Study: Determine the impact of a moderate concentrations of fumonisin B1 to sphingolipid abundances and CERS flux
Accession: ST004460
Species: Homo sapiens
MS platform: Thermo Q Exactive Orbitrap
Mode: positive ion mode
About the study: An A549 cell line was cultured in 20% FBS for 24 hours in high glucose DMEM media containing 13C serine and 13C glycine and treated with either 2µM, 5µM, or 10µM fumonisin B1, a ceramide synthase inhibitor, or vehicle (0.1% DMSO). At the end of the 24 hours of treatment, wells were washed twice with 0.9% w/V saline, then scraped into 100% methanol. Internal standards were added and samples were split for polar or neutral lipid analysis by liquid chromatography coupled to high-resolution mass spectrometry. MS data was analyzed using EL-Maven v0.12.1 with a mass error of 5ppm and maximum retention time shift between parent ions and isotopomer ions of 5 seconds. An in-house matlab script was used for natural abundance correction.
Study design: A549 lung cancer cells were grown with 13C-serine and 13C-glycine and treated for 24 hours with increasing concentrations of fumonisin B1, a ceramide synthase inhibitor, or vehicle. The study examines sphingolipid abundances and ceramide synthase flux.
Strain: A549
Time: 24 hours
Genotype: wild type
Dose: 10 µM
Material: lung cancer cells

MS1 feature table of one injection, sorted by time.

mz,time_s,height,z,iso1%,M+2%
470.715,89,2.8e5,-,-,-
566.582,89,2.5e5,-,-,-
676.706,89,2.4e5,-,-,-
534.747,89,2.3e5,-,-,-
508.624,89,2.3e5,-,-,-
328.756,89,2.3e5,-,-,-
622.544,89,2.1e5,-,-,-
224.904,89,2.1e5,-,-,-
392.706,89,2.0e5,-,-,-
574.653,89,1.9e5,-,-,-
246.170,89,1.9e5,-,-,-
287.900,89,1.8e5,-,-,-
654.659,89,1.8e5,-,-,-
528.674,89,1.6e5,-,-,-
573.252,89,1.6e5,-,-,-
278.868,89,1.4e6,-,-,-
394.785,89,5.3e5,-,-,-
536.744,89,4.7e5,-,-,-
340.821,89,4.6e5,-,-,-
412.756,89,3.5e5,-,-,-
594.703,89,3.0e5,-,-,-
386.715,89,2.8e5,-,-,-
410.759,89,2.0e5,-,-,-
397.147,89,1.9e5,-,-,-
306.957,89,1.8e5,-,-,-
736.662,89,1.7e5,-,-,-
652.662,89,1.6e5,-,-,-
420.827,90,1.3e6,-,-,-
396.783,90,9.3e5,-,-,-
478.786,90,6.8e5,-,-,-
480.783,90,4.4e5,-,-,-
476.789,90,4.4e5,-,-,-
282.862,90,4.3e5,-,-,-
558.792,90,3.2e5,-,-,-
678.703,90,2.5e5,-,-,-
552.719,90,2.2e5,-,-,-
352.801,90,2.0e5,-,-,-
248.999,90,1.7e5,-,-,-
620.547,90,1.6e5,-,-,-
530.671,90,1.6e5,-,-,-
302.913,90,1.7e6,-,-,-
618.748,90,4.0e5,-,-,-
494.760,90,3.3e5,-,-,-
634.722,90,2.1e5,-,-,-
554.716,90,2.0e5,-,-,-
348.013,90,1.8e5,-,-,-
422.824,91,6.1e5,-,-,-
245.957,91,6.1e5,-,-,-
230.938,91,5.4e5,-,-,-
576.763,91,2.6e5,-,-,-
492.763,91,1.9e5,-,-,-
734.665,91,1.6e5,-,-,-
222.907,91,1.2e6,-,-,-
360.871,91,1.1e6,-,-,-
560.789,91,5.4e5,-,-,-
658.766,91,2.1e5,-,-,-
610.677,91,1.9e5,-,-,-
612.674,91,1.6e5,-,-,-
716.725,91,1.5e5,-,-,-
220.910,92,1.3e6,-,-,-
376.845,92,3.7e5,-,-,-
274.792,92,2.6e5,-,-,-
241.068,92,2.1e5,-,-,-
616.751,92,2.1e5,-,-,-
306.907,92,1.9e5,-,-,-
418.830,92,1.0e6,-,-,-
502.830,92,8.1e5,-,-,-
500.833,92,6.3e5,-,-,-
516.807,92,2.7e5,-,-,-
496.757,92,2.2e5,-,-,-
472.712,92,2.0e5,-,-,-
287.939,92,1.5e5,-,-,-
386.913,93,1.4e6,-,-,-
444.872,93,1.4e6,-,-,-
304.910,93,1.1e6,-,-,-
642.792,93,4.1e5,-,-,-
504.827,93,3.6e5,-,-,-
562.786,93,3.5e5,-,-,-
296.839,93,3.4e5,-,-,-
354.798,93,2.6e5,-,-,-
438.798,93,2.6e5,-,-,-
414.754,93,2.4e5,-,-,-
636.719,93,1.8e5,-,-,-
574.766,93,1.7e5,-,-,-
380.840,93,1.6e5,-,-,-
442.875,93,1.5e6,-,-,-
362.868,93,1.1e6,-,-,-
524.878,93,9.0e5,1,11,91
584.833,93,6.7e5,-,-,-
582.836,93,4.6e5,-,-,-
294.842,93,3.1e5,-,-,-
620.744,93,3.1e5,-,-,-
388.910,93,2.4e5,-,-,-
722.798,93,2.1e5,-,-,-
520.802,93,2.0e5,-,-,-
458.848,94,5.6e5,-,-,-
436.801,94,4.7e5,-,-,-
378.842,94,4.2e5,-,-,-
446.869,94,4.2e5,-,-,-
518.804,94,3.6e5,-,-,-
700.751,94,2.9e5,-,-,-
640.795,94,2.8e5,-,-,-
702.748,94,2.4e5,-,-,-
726.792,94,1.9e5,-,-,-
578.760,94,1.8e5,-,-,-
602.805,94,1.8e5,-,-,-
232.935,94,1.7e5,-,-,-
694.677,94,1.7e5,-,-,-
544.846,94,1.6e5,-,-,-
660.763,94,1.5e5,-,-,-
238.881,94,5.9e5,-,-,-
434.804,94,3.5e5,-,-,-
274.964,94,2.7e5,-,-,-
467.923,94,1.7e5,-,-,-
309.947,94,1.6e5,-,-,-
698.754,94,1.5e5,-,-,-
236.884,95,8.0e5,-,-,-
318.887,95,5.0e5,-,-,-
540.852,95,3.9e5,-,-,-
598.810,95,2.2e5,-,-,-
261.131,95,1.9e5,-,-,-
462.843,95,1.9e5,-,-,-
586.830,95,3.2e5,-,-,-
644.789,95,2.7e5,-,-,-
528.872,95,2.5e5,-,-,-
401.913,95,2.0e5,-,-,-
668.834,95,1.9e5,-,-,-
403.910,95,1.8e5,-,-,-
468.916,96,1.3e6,1,9,16
606.881,96,6.3e5,-,-,-
608.878,96,5.8e5,-,-,-
666.837,96,4.8e5,-,-,-
320.884,96,3.8e5,-,-,-
724.795,96,3.4e5,-,-,-
622.855,96,3.0e5,-,-,-
316.028,96,2.1e5,-,-,-
331.002,96,1.9e5,-,-,-
296.009,96,1.8e5,-,-,-
343.954,96,1.7e5,-,-,-
460.846,96,5.6e5,-,-,-
664.840,96,3.5e5,-,-,-
746.843,96,2.2e5,-,-,-
221.042,96,2.2e5,-,-,-
682.811,97,2.2e5,-,-,-
542.849,97,3.9e5,-,-,-
748.839,97,2.3e5,-,-,-
548.922,98,1.2e6,1,11,60
400.890,98,6.7e5,-,-,-
299.009,98,6.0e5,-,-,-
690.881,98,3.8e5,-,-,-
680.813,98,1.8e5,-,-,-
328.954,99,6.8e5,-,-,-
632.922,99,5.0e5,-,-,-
402.887,99,5.0e5,-,-,-
476.948,99,2.5e5,-,-,-
452.903,99,1.8e5,-,-,-
225.035,99,1.8e5,-,-,-
740.769,99,1.6e5,-,-,-
262.925,99,1.8e6,-,-,-
410.957,99,1.2e6,-,-,-
484.890,99,5.0e5,-,-,-
264.014,99,3.3e5,-,-,-
600.807,99,2.9e5,-,-,-
342.931,100,6.9e5,-,-,-
688.884,100,3.9e5,-,-,-
367.999,100,2.3e5,-,-,-
482.893,100,7.1e5,-,-,-
624.852,100,3.1e5,-,-,-
394.945,100,2.8e5,-,-,-
558.951,100,1.9e5,-,-,-
296.066,101,1.3e6,-,-,-
712.928,101,5.1e5,-,-,-
278.899,101,2.5e5,-,-,-
704.858,101,2.2e5,-,-,-
706.855,101,2.1e5,-,-,-
389.041,101,1.8e5,-,-,-
276.902,101,5.7e5,-,-,-
508.935,101,3.4e5,-,-,-
728.903,101,2.3e5,-,-,-
261.931,101,1.8e5,-,-,-
424.934,102,1.2e6,1,9,-
566.893,102,3.9e5,-,-,-
333.992,102,2.3e5,-,-,-
610.875,102,1.8e5,-,-,-
285.996,102,6.5e5,-,-,-
246.095,102,2.0e5,-,-,-
630.925,103,7.8e5,-,-,-
228.037,103,7.8e5,-,-,-
564.896,103,5.2e5,-,-,-
646.899,103,3.9e5,-,-,-
714.925,103,2.8e5,-,-,-
590.938,103,2.2e5,-,-,-
532.005,103,1.9e5,-,-,-
378.069,103,1.6e5,-,-,-
310.040,103,1.1e6,-,-,-
654.970,103,1.0e6,1,19,29
362.095,103,9.8e5,-,-,-
516.011,103,9.1e5,-,-,-
506.938,103,9.0e5,-,-,-
588.941,103,6.3e5,-,-,-
340.072,103,5.9e5,-,-,-
598.015,103,5.3e5,1,25,-
426.932,103,4.3e5,-,-,-
271.002,103,4.1e5,-,-,-
409.964,103,3.7e5,-,-,-
355.046,103,3.5e5,1,35,-
670.944,103,3.4e5,-,-,-
326.056,103,2.6e5,-,-,-
648.896,103,2.4e5,-,-,-
311.110,103,2.3e5,-,-,-
287.993,103,2.1e5,-,-,-
241.105,103,2.1e5,-,-,-
425.958,103,1.7e5,-,-,-
444.099,103,1.7e5,-,-,-
258.069,103,1.6e5,-,-,-
450.977,103,1.6e5,-,-,-
679.014,104,1.5e6,1,16,-
434.008,104,1.2e6,-,-,-
392.043,104,5.1e5,-,-,-
344.928,104,2.8e5,-,-,-
556.050,104,2.0e5,-,-,-
374.056,104,1.7e5,-,-,-
440.908,104,1.7e5,-,-,-
694.988,104,3.6e5,1,21,-
738.969,104,1.9e5,-,-,-
418.989,105,8.0e5,1,9,-
612.985,105,6.7e5,1,18,-
500.992,105,6.0e5,1,17,-
736.973,105,5.2e5,-,-,-
300.946,105,4.5e5,-,-,-
474.047,105,4.2e5,1,16,-
517.013,105,1.9e5,-,-,-
522.912,105,1.6e5,-,-,-
582.995,105,3.3e5,-,-,-
450.002,105,3.2e5,-,-,-
546.956,105,1.6e5,-,-,-
530.982,106,1.3e6,1,15,-
435.009,106,2.2e5,-,-,-
664.999,106,2.1e5,-,-,-
449.982,107,2.5e5,-,-,-
464.953,107,2.2e5,-,-,-
352.960,107,1.5e5,-,-,-
336.986,107,5.1e5,-,-,-
434.963,107,1.7e5,-,-,-
352.005,108,8.3e5,1,18,-
269.098,108,2.8e5,-,-,-
327.084,108,1.8e5,-,-,-
270.956,109,4.0e5,-,-,-
531.003,109,2.0e5,-,-,-
448.999,109,2.0e5,-,-,-
295.115,110,1.2e6,-,-,-
311.089,110,1.1e6,1,13,8
267.121,110,5.8e5,1,13,-
353.157,110,5.1e5,1,16,-
369.131,110,3.8e5,1,17,-
382.949,110,2.6e5,-,-,-
281.079,110,2.2e5,-,-,-
225.110,110,1.9e5,-,-,-
368.974,110,1.9e5,-,-,-
341.100,110,1.8e5,-,-,-
283.115,111,6.6e5,-,-,-
299.089,111,4.6e5,-,-,-
226.988,111,4.4e5,-,-,-
292.960,111,2.5e5,-,-,-
287.089,111,1.9e5,-,-,-
242.962,111,1.5e5,-,-,-
296.118,112,1.7e5,-,-,-
337.105,112,1.5e5,-,-,-
341.157,113,3.5e5,-,-,-
309.131,113,4.0e5,-,-,-
291.120,113,3.2e5,-,-,-
255.120,113,2.8e5,-,-,-
281.100,113,2.6e5,-,-,-
225.073,113,2.6e5,-,-,-
313.162,113,1.7e5,-,-,-
265.105,114,4.5e5,1,17,-
313.105,114,4.2e5,-,-,-
271.115,114,3.4e5,-,-,-
325.105,114,2.9e5,-,-,-
355.173,114,2.6e5,1,21,-
283.151,114,1.9e5,-,-,-
371.147,114,1.8e5,-,-,-
251.089,114,1.6e5,-,-,-
351.142,114,2.0e5,-,-,-
307.115,114,1.6e5,-,-,-
285.110,114,1.5e5,-,-,-
290.160,115,3.8e5,-,-,-
309.110,115,2.0e5,-,-,-
307.094,116,2.2e5,1,14,-
255.063,116,1.7e5,-,-,-
297.131,117,5.1e5,-,-,-
293.136,117,2.8e5,-,-,-
345.131,117,1.9e5,-,-,-
344.985,117,1.6e5,-,-,-
279.120,118,9.0e5,-,-,-
295.094,118,6.8e5,1,13,-
277.105,118,4.9e5,-,-,-
357.131,118,3.5e5,-,-,-
293.079,118,3.2e5,-,-,-
321.131,118,2.4e5,1,15,-
262.982,118,1.8e5,-,-,-
337.126,118,1.7e5,-,-,-
292.176,118,1.5e5,-,-,-
253.105,119,6.3e5,-,-,-
285.131,119,3.4e5,1,13,-
639.155,119,1.9e5,-,-,-
239.089,119,6.6e5,1,10,-
249.110,119,2.3e5,-,-,-
329.157,119,2.1e5,1,17,-
272.149,119,1.9e5,-,-,-
269.135,120,4.5e5,-,-,-
274.165,121,4.4e5,1,14,-
281.136,121,2.9e5,-,-,-
283.094,121,2.5e5,-,-,-
301.105,121,2.1e5,-,-,-
237.110,123,2.9e5,1,14,-
288.075,125,1.7e5,-,-,-
353.136,126,2.8e5,-,-,-
327.178,126,2.2e5,1,17,-
269.078,127,1.9e5,-,-,-
251.125,127,3.0e5,-,-,-
339.178,127,1.6e5,-,-,-
337.162,128,4.3e5,-,-,-
617.173,128,2.3e5,-,-,-
615.167,129,1.5e5,-,-,-
365.157,131,1.6e5,-,-,-
297.110,131,1.6e5,-,-,-
242.917,132,3.3e5,-,-,-
263.126,134,2.5e5,-,-,-
381.189,138,3.5e5,-,-,-
325.162,138,3.4e5,-,-,-
335.147,138,2.0e5,-,-,-
341.136,138,1.9e5,-,-,-
397.163,138,1.8e5,-,-,-
258.170,138,1.6e5,-,-,-
323.147,147,8.4e5,1,15,-
318.191,147,6.5e5,1,15,-
339.121,147,5.1e5,1,17,-
295.152,147,4.8e5,-,-,-
343.173,147,2.5e5,-,-,-
359.147,147,1.7e5,1,24,-
379.173,147,1.6e5,-,-,-
220.935,155,2.0e5,-,-,-
369.189,155,1.9e5,-,-,-
327.121,162,1.9e5,-,-,-
311.147,165,5.4e5,-,-,-
397.184,165,2.8e5,-,-,-
348.202,165,2.4e5,-,-,-
392.228,175,3.5e5,-,-,-
334.186,187,1.2e6,1,16,-
355.116,187,3.7e5,-,-,-
299.147,187,2.1e5,-,-,-
304.176,187,2.1e5,-,-,-
237.029,188,3.1e5,-,-,-
339.142,200,4.5e5,1,16,-
302.196,200,4.1e5,1,15,-
307.152,200,1.7e5,1,16,-
276.181,215,1.7e5,1,14,-
327.142,215,2.9e5,1,15,-
343.116,215,1.7e5,-,-,-
322.186,216,1.6e5,-,-,-
315.159,220,2.6e5,-,-,-
255.159,223,1.9e5,-,-,-
385.184,236,2.0e5,-,-,-
358.223,237,2.3e5,1,19,-
388.233,237,1.9e5,1,21,-
357.131,237,1.8e5,-,-,-
336.202,238,1.6e6,1,14,-
331.191,238,7.8e5,1,19,-
376.233,238,5.4e5,1,17,-
341.157,238,4.4e5,-,-,-
313.180,238,2.1e5,1,22,-
318.191,246,1.8e6,1,16,-
283.191,248,2.4e5,1,16,-
372.238,248,1.5e5,1,21,-
380.228,249,2.6e5,-,-,-
351.178,249,1.9e5,1,19,-
397.147,249,1.7e5,-,-,-
392.228,253,3.8e5,-,-,-
316.176,253,2.1e5,1,18,-
346.223,255,8.2e5,-,-,-
271.191,255,4.4e5,1,15,-
383.205,255,1.7e5,-,-,-
293.172,255,1.5e5,-,-,-
288.217,256,2.0e5,1,18,-
420.260,260,5.9e5,1,20,-
320.207,260,3.5e5,1,16,-
425.215,260,2.7e5,1,22,-
290.196,262,2.3e5,-,-,-
285.206,262,2.2e5,-,-,-
462.270,262,2.0e5,-,-,-
311.185,262,4.9e5,1,18,-
374.218,262,2.5e5,1,19,-
341.196,262,2.2e5,-,-,-
394.244,263,4.7e5,1,16,-
506.297,266,2.9e5,1,21,-
399.199,266,2.2e5,1,20,-
374.254,266,1.9e5,1,21,-
494.296,267,1.7e5,-,-,-
253.180,269,2.0e5,1,15,-
